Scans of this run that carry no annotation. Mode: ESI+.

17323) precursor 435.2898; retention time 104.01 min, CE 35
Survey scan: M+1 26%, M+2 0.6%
#mz | Relative intensity
215.2587 | 9
252.2218 | 8
263.2970 | 18
281.2808 | 33
305.1780 | 9
307.3697 | 18
309.1827 | 9
311.3149 | 16
322.6705 | 11
337.8724 | 17
351.2379 | 30
389.2249 | 11
390.6980 | 17
407.3372 | 20
417.3175 | 100

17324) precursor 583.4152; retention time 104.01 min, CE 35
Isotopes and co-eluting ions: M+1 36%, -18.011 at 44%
#mz | Relative intensity
203.1474 | 6
207.0179 | 6
209.2212 | 5
211.1366 | 4
221.2323 | 17
233.1811 | 5
283.2090 | 7
287.3191 | 6
299.2589 | 6
301.2156 | 6
345.3129 | 5
357.3633 | 7
375.3736 | 18
403.4301 | 12
425.4468 | 5
490.5034 | 9
491.4812 | 41
509.4877 | 7
527.3846 | 5
547.4210 | 16
564.8784 | 26
565.4907 | 100

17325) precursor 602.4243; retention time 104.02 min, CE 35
#mz | Relative intensity
207.0651 | 3
211.1683 | 4
221.0463 | 7
222.1459 | 7
232.9905 | 4
237.2458 | 6
247.2714 | 4
282.3013 | 3
365.4214 | 3
378.2815 | 5
379.2055 | 6
380.3558 | 4
391.8398 | 6
416.4938 | 3
419.4844 | 3
444.4597 | 3
508.0804 | 6
509.2825 | 26
510.4413 | 57
528.5574 | 5
566.5159 | 14
584.4869 | 100

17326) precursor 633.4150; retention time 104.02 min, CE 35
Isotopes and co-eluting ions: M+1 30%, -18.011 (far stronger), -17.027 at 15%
#mz | Relative intensity
202.2146 | 17
221.1718 | 35
236.9978 | 12
267.1163 | 13
313.2617 | 24
329.3745 | 13
385.4147 | 19
387.3951 | 15
407.3685 | 13
409.3094 | 12
435.3623 | 12
477.4578 | 22
489.8035 | 14
491.4936 | 15
541.4311 | 25
545.3699 | 19
579.6350 | 13
587.5580 | 30
597.3038 | 35
599.4818 | 16
600.6033 | 15
615.3550 | 100

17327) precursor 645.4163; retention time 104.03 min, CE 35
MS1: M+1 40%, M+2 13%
#mz | Relative intensity
197.1508 | 11
221.0898 | 19
235.2051 | 19
261.0508 | 21
286.0879 | 16
334.3955 | 10
359.3170 | 11
363.3729 | 9
370.2410 | 23
373.4333 | 10
390.4562 | 9
459.4319 | 13
499.1086 | 11
531.2299 | 10
543.4870 | 15
553.2025 | 15
565.5912 | 16
569.1863 | 9
587.2869 | 15
599.2700 | 100
601.4151 | 11
627.2739 | 47

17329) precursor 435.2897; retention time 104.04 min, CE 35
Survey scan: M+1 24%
#mz | Relative intensity
153.0639 | 18
175.0942 | 12
215.2140 | 26
221.2457 | 38
233.1047 | 14
245.1245 | 9
249.1648 | 21
253.2502 | 15
263.3204 | 10
284.8623 | 9
296.3612 | 22
315.3922 | 29
317.1602 | 10
359.4165 | 29
375.4175 | 15
377.0766 | 42
380.1781 | 22
389.1782 | 9
392.2553 | 16
399.3813 | 22
417.4056 | 100
420.3056 | 18

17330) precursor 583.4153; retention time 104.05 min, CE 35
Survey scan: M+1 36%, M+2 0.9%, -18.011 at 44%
#mz | Relative intensity
207.0871 | 6
209.1313 | 7
221.0702 | 19
233.1595 | 5
235.1052 | 5
247.1416 | 7
277.3428 | 6
283.2217 | 7
287.2161 | 6
301.3035 | 6
375.2599 | 17
379.3513 | 6
403.4323 | 14
411.3113 | 6
490.5477 | 11
491.4491 | 35
503.3431 | 6
509.4367 | 10
527.4835 | 8
547.4537 | 13
564.8434 | 37
565.4960 | 100

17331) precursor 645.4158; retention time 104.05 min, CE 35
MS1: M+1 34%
#mz | Relative intensity
181.0256 | 8
215.2358 | 11
216.9780 | 7
278.1322 | 7
301.2615 | 10
336.3091 | 34
339.4200 | 18
433.3558 | 31
456.2858 | 16
459.2338 | 17
461.4558 | 11
487.5385 | 8
489.5767 | 10
503.3766 | 10
507.4794 | 22
581.5269 | 10
585.5046 | 9
587.6380 | 14
599.2925 | 95
601.0932 | 7
617.5305 | 13
627.5800 | 100

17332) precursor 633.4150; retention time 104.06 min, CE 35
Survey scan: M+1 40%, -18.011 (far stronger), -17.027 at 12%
#mz | Relative intensity
191.0011 | 14
207.0666 | 17
221.2077 | 32
223.2516 | 16
263.3193 | 14
286.1364 | 47
287.2915 | 21
289.2820 | 19
312.1797 | 18
379.1866 | 31
409.3676 | 15
435.2419 | 15
451.4983 | 16
495.6661 | 15
573.3390 | 14
575.4606 | 16
587.4742 | 38
597.5574 | 27
599.7274 | 23
614.9560 | 27
615.5776 | 100
616.5329 | 17

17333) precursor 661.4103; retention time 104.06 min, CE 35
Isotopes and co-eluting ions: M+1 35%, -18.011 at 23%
#mz | Relative intensity
207.1880 | 7
221.2001 | 14
247.2068 | 12
271.1377 | 6
286.2861 | 9
312.3279 | 9
329.2200 | 9
345.3192 | 16
377.1478 | 5
382.2504 | 24
389.3065 | 6
411.3604 | 16
436.8463 | 14
437.4464 | 15
523.3646 | 10
569.3448 | 21
597.4082 | 20
603.3802 | 5
615.4676 | 100
625.3135 | 5
642.7254 | 5
643.4957 | 23

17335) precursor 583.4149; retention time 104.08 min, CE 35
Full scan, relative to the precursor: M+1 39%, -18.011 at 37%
#mz | Relative intensity
207.1891 | 5
209.0437 | 7
221.2041 | 18
223.1622 | 5
225.2065 | 5
261.1334 | 6
275.3092 | 6
283.1728 | 5
287.2540 | 5
301.3137 | 7
357.4383 | 6
361.3419 | 5
373.2523 | 5
375.3087 | 15
385.3621 | 7
403.3575 | 10
443.3470 | 5
491.5012 | 26
509.3643 | 9
547.3544 | 19
564.8096 | 30
565.4384 | 100

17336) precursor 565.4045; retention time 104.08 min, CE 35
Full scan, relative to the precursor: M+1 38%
#mz | Relative intensity
181.1654 | 23
185.1671 | 19
207.2060 | 24
209.0868 | 21
211.1956 | 17
221.1257 | 49
247.2748 | 20
271.1343 | 47
275.2143 | 25
287.2236 | 22
311.2911 | 29
315.3124 | 20
329.0565 | 22
357.3077 | 47
371.3411 | 29
379.3983 | 22
385.3038 | 55
433.1464 | 28
473.3995 | 95
509.3647 | 70
546.6761 | 23
547.4438 | 100

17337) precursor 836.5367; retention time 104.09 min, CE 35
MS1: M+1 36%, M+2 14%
#mz | Relative intensity
261.2664 | 12
317.3513 | 8
335.2682 | 52
353.3559 | 5
453.4208 | 3
467.2506 | 3
489.4438 | 5
539.4449 | 5
541.1547 | 52
563.3444 | 29
573.4366 | 91
575.4598 | 6
591.2396 | 82
592.2689 | 8
607.9866 | 7
625.3602 | 9
747.3975 | 15
783.5020 | 22
801.3642 | 47
818.5206 | 15
819.2427 | 100
819.8945 | 4

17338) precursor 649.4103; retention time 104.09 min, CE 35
#mz | Relative intensity
207.2336 | 26
229.1118 | 33
367.9396 | 32
415.4651 | 45
443.6812 | 25
448.7600 | 30
477.4836 | 30
489.2745 | 18
491.3472 | 29
505.5410 | 27
551.5445 | 16
561.3455 | 26
570.2790 | 18
575.5317 | 21
589.3315 | 24
590.7668 | 25
591.5997 | 54
592.9651 | 20
593.5842 | 39
596.9938 | 17
630.8444 | 100
631.6985 | 46

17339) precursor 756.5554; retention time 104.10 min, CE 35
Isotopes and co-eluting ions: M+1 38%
#mz | Relative intensity
239.2121 | 14
265.3234 | 12
395.4096 | 14
441.3769 | 21
478.2939 | 33
491.4617 | 15
496.4890 | 36
573.3859 | 13
599.5198 | 60
603.2499 | 13
613.4501 | 22
632.9594 | 12
643.6060 | 16
644.5840 | 100
660.8931 | 17
665.2947 | 17
675.2086 | 24
707.4123 | 14
711.3936 | 17
723.8203 | 28
737.4469 | 32
738.5845 | 46

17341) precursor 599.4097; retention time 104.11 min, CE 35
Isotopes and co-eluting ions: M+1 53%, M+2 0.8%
#mz | Relative intensity
203.1428 | 4
207.1340 | 4
209.1371 | 4
221.1700 | 18
223.1213 | 3
247.0904 | 3
281.2972 | 4
299.2897 | 4
359.3326 | 4
364.2407 | 3
373.3239 | 3
377.4544 | 6
391.3752 | 6
415.3091 | 4
419.3137 | 3
441.4241 | 6
489.4066 | 4
493.4457 | 4
507.3386 | 100
543.4562 | 3
563.4206 | 8
581.4285 | 48

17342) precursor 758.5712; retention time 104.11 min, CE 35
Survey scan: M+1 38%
#mz | Relative intensity
213.2425 | 10
254.9189 | 13
322.2609 | 14
407.3975 | 36
446.7172 | 22
451.4846 | 9
456.4730 | 12
463.3878 | 9
478.4288 | 100
491.0956 | 17
502.5335 | 56
519.5630 | 20
559.3309 | 16
575.8210 | 13
600.7305 | 24
625.2673 | 13
631.5408 | 15
659.5876 | 20
676.3069 | 24
697.5564 | 29
703.0733 | 11
739.4562 | 38

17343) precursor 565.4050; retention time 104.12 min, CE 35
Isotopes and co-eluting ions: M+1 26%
#mz | Relative intensity
164.9968 | 16
209.1126 | 15
221.1093 | 56
237.2028 | 20
239.2164 | 20
247.1259 | 16
271.1199 | 36
277.2048 | 21
281.2230 | 18
287.2137 | 20
301.1595 | 17
371.3388 | 18
379.2470 | 15
385.3952 | 45
425.3314 | 19
433.0950 | 27
473.4676 | 40
485.5159 | 18
505.3080 | 16
507.4046 | 16
509.4142 | 58
547.4024 | 100

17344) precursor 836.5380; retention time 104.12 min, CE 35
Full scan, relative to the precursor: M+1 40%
#mz | Relative intensity
243.1512 | 5
313.3404 | 55
317.2576 | 7
335.3224 | 36
453.3204 | 6
467.1519 | 4
489.4180 | 4
541.2228 | 34
563.3632 | 28
572.8766 | 4
573.4797 | 75
575.5638 | 5
591.3862 | 73
592.5546 | 4
625.4802 | 7
681.5413 | 7
747.4120 | 8
783.4921 | 19
800.7411 | 7
801.4811 | 40
818.6888 | 26
819.3854 | 100

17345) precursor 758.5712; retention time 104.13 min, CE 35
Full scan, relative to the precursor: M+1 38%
#mz | Relative intensity
221.1460 | 6
241.2617 | 7
282.7953 | 5
329.3140 | 10
381.4357 | 4
473.4430 | 5
497.7407 | 9
523.5353 | 6
566.9907 | 6
574.5969 | 8
591.9329 | 4
627.9301 | 11
648.8016 | 8
655.7256 | 5
659.9263 | 6
679.4402 | 8
697.6002 | 6
700.6632 | 20
704.2377 | 6
729.3847 | 5
741.7358 | 17
743.2034 | 100

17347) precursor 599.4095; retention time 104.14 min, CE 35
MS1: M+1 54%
#mz | Relative intensity
207.1206 | 4
209.1661 | 4
221.1011 | 17
233.1480 | 4
237.1560 | 3
247.2054 | 4
281.2843 | 6
287.2945 | 3
299.1025 | 4
359.2345 | 3
364.2139 | 4
365.4384 | 3
377.1909 | 7
391.3043 | 7
415.2905 | 4
419.2965 | 4
441.3270 | 8
489.4763 | 5
493.3832 | 4
507.4575 | 100
563.4780 | 10
581.5278 | 53

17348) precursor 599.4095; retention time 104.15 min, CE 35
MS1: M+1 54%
#mz | Relative intensity
209.1725 | 6
221.1715 | 15
222.1301 | 6
281.2691 | 6
299.3285 | 5
300.3220 | 5
352.3936 | 5
359.3257 | 4
365.3105 | 7
377.3303 | 5
378.2827 | 9
391.4092 | 5
392.3481 | 6
420.3754 | 5
442.3607 | 6
490.3871 | 5
494.5076 | 5
507.4108 | 41
508.4806 | 96
564.4740 | 13
581.3957 | 35
582.4166 | 100

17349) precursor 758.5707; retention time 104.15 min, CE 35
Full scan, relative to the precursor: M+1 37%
#mz | Relative intensity
384.3712 | 9
408.4011 | 28
448.7266 | 11
471.3972 | 10
478.2809 | 22
490.9206 | 15
491.5967 | 11
496.3745 | 66
502.5594 | 100
503.4286 | 10
543.4879 | 10
558.7793 | 11
575.5711 | 13
590.2642 | 11
604.2487 | 9
616.7668 | 12
619.7010 | 10
658.4026 | 10
667.4654 | 18
669.9023 | 9
704.3369 | 10
721.6913 | 9

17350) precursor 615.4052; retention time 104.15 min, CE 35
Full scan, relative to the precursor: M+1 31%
#mz | Relative intensity
181.1992 | 5
207.1381 | 5
221.1973 | 11
233.0419 | 6
286.1712 | 30
287.2415 | 19
299.2755 | 8
312.2947 | 7
313.3171 | 10
349.2656 | 6
353.2184 | 7
371.2608 | 6
391.3571 | 22
395.4273 | 7
467.4494 | 6
525.4521 | 18
537.7028 | 6
538.5484 | 7
559.5142 | 13
563.4114 | 9
581.4076 | 22
599.4691 | 100

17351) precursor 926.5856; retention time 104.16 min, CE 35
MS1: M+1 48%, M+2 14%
#mz | Relative intensity
403.3550 | 52
503.0743 | 100
597.6603 | 21
762.2993 | 29
786.4346 | 22

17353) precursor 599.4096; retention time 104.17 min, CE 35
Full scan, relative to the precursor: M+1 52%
#mz | Relative intensity
207.0787 | 4
209.2307 | 5
221.0745 | 20
223.2110 | 4
233.2024 | 5
237.2106 | 3
281.2392 | 7
299.3118 | 6
364.2912 | 5
373.3244 | 3
377.3568 | 7
391.3815 | 6
415.3851 | 4
419.4105 | 4
441.3191 | 9
489.4873 | 5
493.4836 | 4
507.3931 | 100
525.5062 | 3
541.4205 | 4
563.5086 | 9
581.4158 | 55

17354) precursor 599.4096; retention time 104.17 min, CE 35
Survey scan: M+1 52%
#mz | Relative intensity
209.2113 | 6
221.0421 | 17
222.1222 | 7
247.2208 | 7
352.2772 | 9
360.2823 | 9
364.3893 | 6
377.3134 | 8
378.3997 | 8
391.3408 | 6
392.3380 | 6
420.4152 | 7
442.4694 | 6
490.3275 | 6
494.3373 | 7
507.3220 | 31
508.4226 | 99
520.5118 | 7
526.1235 | 9
564.5312 | 18
581.8447 | 43
582.4590 | 100

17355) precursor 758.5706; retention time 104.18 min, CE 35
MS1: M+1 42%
#mz | Relative intensity
217.2500 | 8
270.8148 | 7
277.3096 | 12
311.1743 | 12
329.3633 | 10
419.3707 | 10
433.0115 | 27
478.2953 | 45
485.0740 | 10
496.3082 | 90
496.9171 | 16
502.4022 | 100
520.3203 | 29
626.2564 | 7
641.4920 | 10
643.1321 | 10
656.9730 | 18
669.7917 | 15
679.5345 | 7
739.5327 | 25
740.3586 | 16
741.6634 | 19

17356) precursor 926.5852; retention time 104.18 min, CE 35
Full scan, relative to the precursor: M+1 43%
#mz | Relative intensity
585.4523 | 100
684.6317 | 43
745.1680 | 35
880.7095 | 66
908.7687 | 53

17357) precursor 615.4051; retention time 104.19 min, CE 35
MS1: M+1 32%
#mz | Relative intensity
247.1589 | 21
286.2820 | 100
307.1702 | 26
307.8817 | 48
309.1297 | 33
331.0590 | 80
336.3821 | 23
425.5159 | 69
477.3210 | 69
486.5794 | 23
555.2695 | 53
557.3043 | 80
559.5435 | 94
581.6284 | 90
587.4912 | 36
599.4416 | 65

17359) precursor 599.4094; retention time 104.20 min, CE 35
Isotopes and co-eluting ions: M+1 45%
#mz | Relative intensity
209.1271 | 8
221.1298 | 18
222.0768 | 8
233.1966 | 5
352.4238 | 6
365.4384 | 6
366.3574 | 5
373.4553 | 5
377.4503 | 5
378.3875 | 7
392.4212 | 10
420.3539 | 5
442.3953 | 9
490.4554 | 5
507.4875 | 32
508.4666 | 77
526.3687 | 6
542.4854 | 5
544.3905 | 6
564.5333 | 20
581.6622 | 24
582.4663 | 100

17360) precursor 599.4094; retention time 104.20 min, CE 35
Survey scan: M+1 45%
#mz | Relative intensity
209.2377 | 9
221.0916 | 14
222.2212 | 12
234.1301 | 5
248.2417 | 5
276.2328 | 5
287.3278 | 6
300.3289 | 7
353.3391 | 9
365.2275 | 6
366.2946 | 6
375.3784 | 5
378.3989 | 5
379.3790 | 7
389.2922 | 5
392.4103 | 6
393.3397 | 6
508.2869 | 31
509.4840 | 67
521.1885 | 12
565.4020 | 13
583.4205 | 100

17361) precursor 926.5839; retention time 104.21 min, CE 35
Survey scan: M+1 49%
#mz | Relative intensity
585.3220 | 70
699.6462 | 100
779.9423 | 30
793.5767 | 78

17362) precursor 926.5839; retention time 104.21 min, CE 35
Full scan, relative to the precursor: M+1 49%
#mz | Relative intensity
307.1566 | 4
351.2219 | 5
363.3167 | 5
405.3781 | 6
425.4955 | 6
447.4520 | 5
515.9518 | 6
545.1476 | 5
561.3508 | 10
567.4760 | 9
568.6517 | 14
585.5674 | 31
586.4915 | 100
608.1194 | 5
634.0767 | 5
641.6641 | 6
671.1367 | 6
701.3052 | 14
776.4753 | 4
867.5297 | 4
908.6982 | 6
909.8871 | 4

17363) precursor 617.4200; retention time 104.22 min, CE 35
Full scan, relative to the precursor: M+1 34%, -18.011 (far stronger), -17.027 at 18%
#mz | Relative intensity
192.9707 | 32
250.0396 | 15
335.7985 | 14
391.8142 | 22
445.4661 | 22
469.2057 | 31
481.2885 | 47
489.5224 | 12
505.4813 | 23
555.1592 | 23
555.8318 | 47
557.0717 | 30
559.4822 | 46
560.5512 | 25
588.3464 | 45
599.4831 | 100

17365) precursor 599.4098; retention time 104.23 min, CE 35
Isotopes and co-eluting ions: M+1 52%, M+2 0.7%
#mz | Relative intensity
207.2292 | 6
221.1501 | 9
222.1844 | 9
238.2813 | 5
282.2758 | 5
287.0749 | 6
289.2836 | 5
300.3027 | 7
352.3224 | 6
353.3618 | 6
375.3056 | 5
379.4091 | 7
393.4256 | 5
443.4346 | 5
507.4001 | 8
508.3740 | 17
509.3659 | 64
521.3866 | 6
543.2698 | 6
565.6198 | 16
583.4212 | 100
586.5953 | 5

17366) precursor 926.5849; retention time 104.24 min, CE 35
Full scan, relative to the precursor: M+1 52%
#mz | Relative intensity
368.3822 | 3
444.6569 | 10
445.5022 | 4
462.4515 | 4
474.6788 | 6
476.5076 | 4
490.4685 | 4
493.4288 | 13
494.5289 | 5
502.4297 | 4
516.5190 | 4
567.5840 | 9
568.5956 | 27
571.3501 | 8
585.6779 | 26
586.5789 | 100
730.3616 | 3
747.4399 | 4
761.7261 | 5
779.8802 | 4
869.7086 | 3
909.3593 | 3

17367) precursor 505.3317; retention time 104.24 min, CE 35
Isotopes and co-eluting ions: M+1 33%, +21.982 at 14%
#mz | Relative intensity
149.0703 | 18
199.1465 | 4
215.1301 | 5
217.1208 | 27
219.2238 | 5
229.2050 | 4
253.1618 | 6
254.1811 | 5
267.1281 | 12
269.1823 | 100
271.1988 | 22
283.2300 | 6
323.2827 | 6
353.2576 | 11
371.1578 | 20
387.2993 | 13
389.3496 | 8
393.1634 | 5
403.4104 | 4
405.2948 | 8
469.4357 | 14
487.2558 | 94

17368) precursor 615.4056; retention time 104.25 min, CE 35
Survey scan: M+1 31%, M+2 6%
#mz | Relative intensity
187.0970 | 15
208.0386 | 14
209.1928 | 25
250.9876 | 19
257.2306 | 18
307.3605 | 34
313.0912 | 11
357.1447 | 13
365.0618 | 17
377.1514 | 25
399.4300 | 14
417.3870 | 17
419.4617 | 27
435.4181 | 13
465.2814 | 14
469.4746 | 14
523.4750 | 34
557.6655 | 61
569.6734 | 16
579.5585 | 55
587.6118 | 15
597.4633 | 100

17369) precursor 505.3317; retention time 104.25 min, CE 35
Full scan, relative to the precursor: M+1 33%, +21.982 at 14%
#mz | Relative intensity
149.1396 | 13
151.0756 | 7
191.0930 | 5
217.2119 | 11
217.9483 | 7
229.0302 | 8
254.1602 | 6
256.2485 | 11
266.3185 | 6
269.2765 | 27
270.1691 | 43
271.1644 | 18
272.1425 | 13
281.2937 | 11
370.9558 | 9
372.1806 | 20
388.0905 | 7
389.8971 | 7
406.2614 | 16
462.6540 | 7
470.2290 | 7
488.2121 | 100

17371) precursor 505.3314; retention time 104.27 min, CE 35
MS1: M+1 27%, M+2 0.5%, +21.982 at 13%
#mz | Relative intensity
149.0812 | 18
189.1291 | 5
215.1089 | 5
217.1462 | 24
219.1743 | 7
253.2287 | 8
254.2458 | 5
267.1313 | 11
269.2210 | 100
271.2090 | 26
283.2862 | 6
323.2596 | 8
353.2386 | 11
371.1204 | 19
387.3199 | 11
389.2155 | 13
393.1869 | 9
403.3589 | 5
405.2920 | 9
431.3392 | 5
469.2962 | 16
487.2854 | 99

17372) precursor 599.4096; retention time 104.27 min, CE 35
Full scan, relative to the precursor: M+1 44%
#mz | Relative intensity
208.1453 | 5
209.0780 | 5
221.2612 | 15
222.1210 | 14
222.9994 | 6
237.2401 | 10
314.3834 | 6
352.2842 | 5
353.2958 | 7
366.3176 | 6
378.3100 | 7
379.2884 | 9
392.3268 | 8
420.3932 | 7
443.3118 | 7
508.4441 | 28
509.4806 | 70
521.3693 | 8
543.5547 | 6
545.3808 | 5
565.5126 | 15
583.4246 | 100

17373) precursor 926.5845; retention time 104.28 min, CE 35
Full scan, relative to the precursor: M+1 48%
#mz | Relative intensity
323.1957 | 3
348.4305 | 3
494.4564 | 6
515.4258 | 4
516.5204 | 5
549.6547 | 4
567.8632 | 14
568.6092 | 14
585.3806 | 48
586.5471 | 100
665.3617 | 10
671.5661 | 3
694.4769 | 3
729.2180 | 5
730.1784 | 10
774.2911 | 3
787.8024 | 6
834.6340 | 9
845.7717 | 3
867.6549 | 7
869.3464 | 7
885.4359 | 3

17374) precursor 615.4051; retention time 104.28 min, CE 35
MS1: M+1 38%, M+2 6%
#mz | Relative intensity
230.0399 | 12
233.0261 | 17
250.7376 | 26
260.3226 | 10
309.3647 | 12
311.2390 | 10
366.3903 | 12
377.3176 | 24
379.3705 | 13
389.3081 | 26
407.0920 | 10
455.3091 | 21
462.3728 | 17
475.4117 | 21
499.6872 | 17
513.3191 | 13
523.5723 | 34
530.2343 | 13
555.6134 | 35
557.6713 | 100
579.3349 | 44
597.4849 | 94

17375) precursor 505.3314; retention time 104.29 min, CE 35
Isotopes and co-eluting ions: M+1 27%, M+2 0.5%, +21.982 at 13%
#mz | Relative intensity
149.0846 | 7
189.1327 | 4
217.2526 | 8
253.3074 | 8
254.2542 | 6
256.2734 | 5
269.2308 | 38
270.1121 | 37
271.3134 | 12
272.2236 | 16
296.3631 | 5
354.1413 | 9
370.8484 | 4
372.1881 | 22
390.3308 | 6
393.3131 | 5
406.3709 | 10
431.6765 | 4
432.2788 | 7
470.4625 | 13
474.8041 | 7
488.2180 | 100

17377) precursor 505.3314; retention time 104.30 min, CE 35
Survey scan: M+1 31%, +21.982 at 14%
#mz | Relative intensity
149.0444 | 18
215.1052 | 5
217.1813 | 27
219.1837 | 5
253.1859 | 8
267.1496 | 10
269.1757 | 100
271.2975 | 23
281.2462 | 6
283.2226 | 5
323.2369 | 5
325.2737 | 5
337.2308 | 5
353.2084 | 9
371.0558 | 19
387.3144 | 13
389.3340 | 9
393.2793 | 11
405.3563 | 14
413.3481 | 4
469.3585 | 16
487.3005 | 87

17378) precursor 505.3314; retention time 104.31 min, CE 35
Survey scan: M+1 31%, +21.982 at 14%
#mz | Relative intensity
149.0988 | 11
149.9715 | 9
217.1226 | 9
218.1969 | 10
253.1331 | 7
254.2734 | 5
268.1377 | 4
269.1817 | 25
270.1594 | 29
271.0420 | 9
272.1765 | 11
278.0807 | 6
296.3577 | 11
324.2120 | 4
354.2137 | 8
370.6986 | 4
371.9781 | 3
404.2136 | 4
406.3921 | 10
432.4016 | 5
470.4996 | 7
488.3890 | 100

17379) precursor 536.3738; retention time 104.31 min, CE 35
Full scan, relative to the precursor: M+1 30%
#mz | Relative intensity
281.0889 | 100
296.8903 | 3
393.2018 | 2
415.0416 | 4
502.2690 | 3
502.9975 | 66
505.2930 | 8
518.2569 | 18
518.9175 | 97

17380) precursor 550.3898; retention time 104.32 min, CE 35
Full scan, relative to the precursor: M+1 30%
#mz | Relative intensity
296.3440 | 38
297.3292 | 49
298.3171 | 100
352.7530 | 5
378.3459 | 5
390.9008 | 5
393.1702 | 8
400.9049 | 5
405.2825 | 8
431.3447 | 9
457.4038 | 8
476.3886 | 6
489.3292 | 11
491.2141 | 8
500.7918 | 5
505.6173 | 5
515.5922 | 17
519.3360 | 6
523.4923 | 17
531.5455 | 28
532.4592 | 23
533.4717 | 7

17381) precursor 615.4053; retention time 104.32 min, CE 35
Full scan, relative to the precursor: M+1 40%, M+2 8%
#mz | Relative intensity
180.9925 | 16
206.9868 | 13
221.0123 | 16
251.0847 | 14
263.1215 | 16
275.0300 | 16
283.1736 | 13
311.2013 | 15
351.3718 | 16
359.3090 | 12
377.2377 | 14
417.1307 | 10
431.1895 | 14
447.2938 | 11
520.8725 | 11
523.3353 | 56
556.9883 | 11
557.6024 | 39
571.3265 | 20
572.4025 | 14
578.8289 | 11
597.5142 | 100

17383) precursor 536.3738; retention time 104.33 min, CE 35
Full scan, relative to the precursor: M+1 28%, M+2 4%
#mz | Relative intensity
221.0129 | 3
281.0855 | 90
415.1918 | 2
502.3525 | 5
503.0074 | 53
504.8622 | 12
518.8077 | 100

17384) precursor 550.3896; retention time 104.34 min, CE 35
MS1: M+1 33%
#mz | Relative intensity
221.2243 | 9
229.0391 | 14
237.1033 | 14
265.2684 | 10
269.2738 | 26
297.3315 | 47
299.2912 | 39
355.1267 | 16
362.3965 | 12
388.9263 | 10
393.2473 | 45
433.3338 | 16
450.2738 | 9
469.5434 | 15
485.7250 | 9
487.1941 | 16
490.2380 | 8
491.5530 | 12
505.2548 | 100
506.9781 | 11
519.4061 | 10
532.3919 | 20

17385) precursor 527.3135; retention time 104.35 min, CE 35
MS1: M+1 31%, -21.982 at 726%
#mz | Relative intensity
393.2329 | 100

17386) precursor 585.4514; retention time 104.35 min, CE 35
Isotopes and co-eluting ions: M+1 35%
#mz | Relative intensity
213.2090 | 5
307.3330 | 5
309.2046 | 6
321.3693 | 6
337.4103 | 5
447.4476 | 6
449.3367 | 5
461.3547 | 9
473.3255 | 5
475.3883 | 19
487.4547 | 8
489.5071 | 6
492.8785 | 8
493.5331 | 46
501.3609 | 10
510.9404 | 6
511.5820 | 20
515.5150 | 5
529.6041 | 5
549.4635 | 9
566.4872 | 24
567.4980 | 100

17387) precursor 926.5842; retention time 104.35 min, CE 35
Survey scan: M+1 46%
#mz | Relative intensity
493.4869 | 26
503.4906 | 40
568.2222 | 16
569.4569 | 22
584.4119 | 29
585.1081 | 19
586.2855 | 40
586.8871 | 47
587.4954 | 68
600.5100 | 20
613.6866 | 20
629.0645 | 19
757.7486 | 40
768.9538 | 21
770.4902 | 41
772.6159 | 26
796.0782 | 23
825.0520 | 37
869.7026 | 26
882.1678 | 26
897.6260 | 31
910.8549 | 100

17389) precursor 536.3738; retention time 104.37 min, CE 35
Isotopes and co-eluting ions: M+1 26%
#mz | Relative intensity
224.9139 | 2
281.0389 | 84
297.2769 | 2
298.7265 | 9
341.0530 | 3
393.2841 | 2
476.1503 | 2
478.3588 | 3
487.3408 | 5
501.3306 | 4
502.9472 | 62
505.0244 | 16
517.8882 | 6
518.8624 | 100

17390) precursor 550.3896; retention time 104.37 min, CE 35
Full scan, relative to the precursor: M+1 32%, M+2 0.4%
#mz | Relative intensity
229.0469 | 11
252.1386 | 24
261.0534 | 12
282.2720 | 11
283.1730 | 14
299.3647 | 100
329.9067 | 29
387.4425 | 27
393.4825 | 26
476.2699 | 13
487.2186 | 44
488.2399 | 11
490.5221 | 10
504.5189 | 35
505.2376 | 64
506.5276 | 12
507.7353 | 12
519.2501 | 12
522.1140 | 12
523.5321 | 11
531.6806 | 35
532.7448 | 52

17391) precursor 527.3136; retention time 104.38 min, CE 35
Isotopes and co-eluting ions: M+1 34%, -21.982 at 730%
#mz | Relative intensity
393.2257 | 100

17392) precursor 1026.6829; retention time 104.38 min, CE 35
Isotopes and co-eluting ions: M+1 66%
#mz | Relative intensity
743.6155 | 53
794.7867 | 42
802.6128 | 54
938.7173 | 50
1007.7815 | 79
1008.5660 | 100

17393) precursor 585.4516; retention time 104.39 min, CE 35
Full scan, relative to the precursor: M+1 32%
#mz | Relative intensity
309.3608 | 5
321.2546 | 4
333.2777 | 4
335.2693 | 4
337.4192 | 5
369.4202 | 4
381.4214 | 4
395.4077 | 4
423.3952 | 4
461.4518 | 6
473.5471 | 6
475.5464 | 20
487.5814 | 6
493.4743 | 50
501.4125 | 7
511.4268 | 24
515.4970 | 5
529.3952 | 9
531.5804 | 4
549.5572 | 8
566.4119 | 14
567.4893 | 100

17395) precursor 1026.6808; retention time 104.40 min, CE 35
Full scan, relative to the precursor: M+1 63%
#mz | Relative intensity
646.1035 | 51
863.2590 | 92
913.5840 | 84
935.0889 | 100

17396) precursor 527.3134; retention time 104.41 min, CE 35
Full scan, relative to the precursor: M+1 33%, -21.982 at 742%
#mz | Relative intensity
393.2630 | 100

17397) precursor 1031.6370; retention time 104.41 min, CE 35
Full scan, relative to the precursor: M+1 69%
#mz | Relative intensity
533.7843 | 100
732.7000 | 47
767.2485 | 34
883.4869 | 24
884.3866 | 37

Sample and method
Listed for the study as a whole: Petroselinum crispum, blank sample
Acquired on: LTQ-FT (Thermo Fisher Scientific)
Sample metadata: tissue: shoot; treatment: greenhouse grown, 34S labeled; cultivar: Paramount; organism: Petroselinum crispum
Title: LC-MS analysis of parsley
Repository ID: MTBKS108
